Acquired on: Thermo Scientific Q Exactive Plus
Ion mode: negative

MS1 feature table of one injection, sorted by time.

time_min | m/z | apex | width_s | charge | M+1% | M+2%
5.04 | 261.0079 | 9.3e4 | 5 | - | - | -
5.06 | 450.2101 | 1.7e5 | 3 | 1 | 20 | -
5.06 | 416.2045 | 1.1e5 | 3 | 1 | 17 | -
5.06 | 311.1367 | 1.2e5 | 4 | 1 | 14 | -
5.08 | 175.0615 | 3.2e5 | 4 | 1 | 8 | -
5.08 | 745.2841 | 4.9e5 | 3 | 1 | 34 | 11
5.10 | 403.1727 | 4.6e5 | 8 | 1 | 20 | 4
5.10 | 239.1041 | 3.2e5 | 4 | 1 | 11 | -
5.10 | 339.0838 | 2.8e5 | 4 | 1 | 17 | -
5.10 | 203.0929 | 2.2e5 | 4 | 1 | 9 | -
5.10 | 295.0940 | 9.2e4 | 4 | - | - | -
5.10 | 182.0462 | 9.2e4 | 4 | - | - | -
5.10 | 138.0562 | 3.6e5 | 4 | 1 | 7 | -
5.10 | 232.0652 | 1.5e5 | 4 | 1 | 10 | -
5.11 | 112.9857 | 5.6e5 | 27 | - | - | -
5.11 | 524.1827 | 1.4e5 | 4 | 1 | 24 | -
5.11 | 347.0923 | 1.2e5 | 4 | 1 | 13 | -
5.12 | 171.0666 | 2.5e5 | 5 | 1 | 8 | -
5.12 | 466.1685 | 9.8e4 | 7 | - | - | -
5.13 | 93.0347 | 2.6e5 | 5 | 1 | 6 | -
5.13 | 263.1406 | 2.5e5 | 4 | 1 | 16 | -
5.13 | 196.0619 | 2.3e5 | 4 | 1 | 10 | -
5.13 | 284.1257 | 1.5e5 | 5 | 1 | 11 | -
5.13 | 251.1042 | 1.4e5 | 8 | - | - | -
5.13 | 266.0168 | 1.0e5 | 4 | - | - | -
5.16 | 369.1783 | 2.3e5 | 7 | 1 | 18 | -
5.16 | 128.0178 | 1.0e5 | 8 | - | - | -
5.16 | 459.2105 | 1.0e5 | 6 | 1 | 17 | -
5.17 | 245.0129 | 6.2e5 | 3 | 1 | 8 | 4
5.17 | 232.1194 | 1.8e5 | 4 | 1 | 11 | -
5.17 | 293.1147 | 1.6e5 | 4 | 1 | 14 | 21
5.17 | 153.0196 | 1.0e5 | 4 | - | - | -
5.17 | 241.1087 | 1.0e5 | 4 | - | - | -
5.18 | 293.1011 | 2.4e5 | 3 | - | - | -
5.18 | 305.0705 | 1.4e5 | 20 | - | - | -
5.19 | 355.1517 | 9.7e4 | 5 | - | - | -
5.19 | 460.2305 | 2.8e5 | 18 | - | - | -
5.20 | 267.1355 | 2.0e5 | 4 | - | - | -
5.20 | 252.0882 | 1.2e5 | 4 | 1 | 14 | -
5.21 | 112.9857 | 5.5e5 | 4 | - | - | -
